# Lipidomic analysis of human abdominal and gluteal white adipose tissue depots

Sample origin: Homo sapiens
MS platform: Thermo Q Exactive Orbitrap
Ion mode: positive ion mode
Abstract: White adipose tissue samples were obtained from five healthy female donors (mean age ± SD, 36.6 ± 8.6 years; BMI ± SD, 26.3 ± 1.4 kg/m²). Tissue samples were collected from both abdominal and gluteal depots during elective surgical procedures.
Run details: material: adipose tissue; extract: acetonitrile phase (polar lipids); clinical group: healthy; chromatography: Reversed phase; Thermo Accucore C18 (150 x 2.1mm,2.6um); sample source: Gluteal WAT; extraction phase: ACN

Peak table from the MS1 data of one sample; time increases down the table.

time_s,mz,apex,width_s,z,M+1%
51,328.249,1.8e5,21,-,-
51,272.945,1.5e5,21,-,-
53,309.228,5.3e5,13,-,-
53,310.223,4.9e5,13,-,-
53,285.168,4.5e5,8,-,-
53,304.266,4.2e5,13,-,-
53,358.259,3.8e5,11,-,-
53,589.386,3.8e5,8,-,-
53,315.179,3.6e5,13,-,-
53,267.158,3.4e5,18,-,-
53,306.244,3.4e5,18,-,-
53,354.249,3.3e5,8,-,-
53,293.198,3.1e5,18,-,-
53,724.512,2.9e5,11,-,-
53,269.137,2.2e5,16,-,-
53,271.153,2.0e5,16,-,-
53,279.181,1.6e5,18,-,-
53,265.142,1.1e5,11,-,-
56,768.538,4.9e5,24,1,43
56,332.872,4.0e5,13,-,-
56,570.826,3.5e5,13,2,46
56,258.243,3.5e5,8,-,-
56,281.174,2.2e5,11,-,-
56,293.173,1.7e5,11,-,-
56,269.175,1.4e5,11,-,-
59,513.810,4.2e5,29,2,84
59,456.794,3.6e5,29,2,48
59,412.768,3.3e5,18,-,-
59,580.422,2.8e5,11,-,-
59,283.191,2.3e5,34,-,-
61,253.180,4.8e5,16,-,-
61,286.238,4.0e5,40,-,-
61,520.818,3.8e5,26,-,-
61,491.797,3.0e5,18,2,88
61,280.186,2.9e5,13,3,61
61,311.221,2.4e5,13,-,-
61,362.866,2.1e5,11,-,-
61,273.184,1.9e5,13,-,-
61,265.180,1.7e5,11,-,-
64,461.328,3.5e5,24,-,-
67,375.767,4.6e5,26,2,72
67,417.301,4.4e5,16,-,-
69,259.170,4.8e5,13,-,-
69,521.320,3.0e5,29,-,-
69,293.211,2.5e5,26,-,-
69,356.316,1.9e5,21,-,-
72,251.201,4.8e5,24,-,-
72,314.269,4.5e5,53,-,-
72,358.296,2.1e5,40,-,-
72,262.889,1.9e5,249,-,-
74,372.216,4.2e5,16,-,-
74,375.322,3.0e5,24,-,-
74,278.894,2.2e5,152,-,-
77,407.349,5.0e5,13,-,-
77,286.311,3.9e5,11,-,-
77,315.269,3.8e5,8,-,-
77,524.334,3.0e5,8,-,-
77,302.270,2.0e5,11,-,-
80,328.285,3.0e5,19,-,-
80,392.354,2.9e5,16,-,-
80,270.244,2.0e5,32,-,-
80,435.283,1.9e5,30,-,-
80,300.217,1.2e5,16,-,-
80,344.280,1.1e5,27,-,-
80,341.233,1.1e5,14,-,-
80,285.207,1.1e5,123,-,-
80,267.233,1.1e5,57,-,-
80,328.249,9.2e4,126,-,-
80,527.369,7.9e4,46,-,-
82,372.137,4.6e5,8,-,-
82,283.228,3.6e5,19,1,21
82,330.301,2.4e5,11,-,-
82,465.363,2.2e5,231,-,-
82,421.337,1.7e5,32,-,-
82,305.210,1.6e5,16,-,-
82,385.317,1.6e5,13,-,-
82,323.221,1.3e5,16,-,-
82,343.132,1.0e5,19,-,-
82,570.827,1.0e5,35,2,52
82,302.197,6.8e4,43,-,-
82,269.175,6.2e4,70,-,-
85,376.307,2.9e5,136,-,-
85,360.312,1.7e5,16,-,-
85,382.317,1.6e5,8,-,-
85,306.243,1.5e5,11,-,-
85,330.265,1.1e5,83,-,-
85,307.226,8.8e4,32,-,-
85,318.242,6.8e4,11,-,-
85,492.825,5.8e4,13,-,-
85,344.244,5.1e4,24,-,-
88,309.206,2.6e5,13,-,-
88,337.236,1.7e5,19,-,-
88,453.327,1.3e5,8,-,-
88,278.248,1.0e5,13,-,-
88,285.186,9.9e4,14,-,-
88,287.201,7.7e4,22,-,-
88,486.869,7.7e4,121,-,-
88,404.302,6.5e4,118,-,-
88,340.285,6.2e4,67,-,-
91,315.136,5.4e5,8,-,-
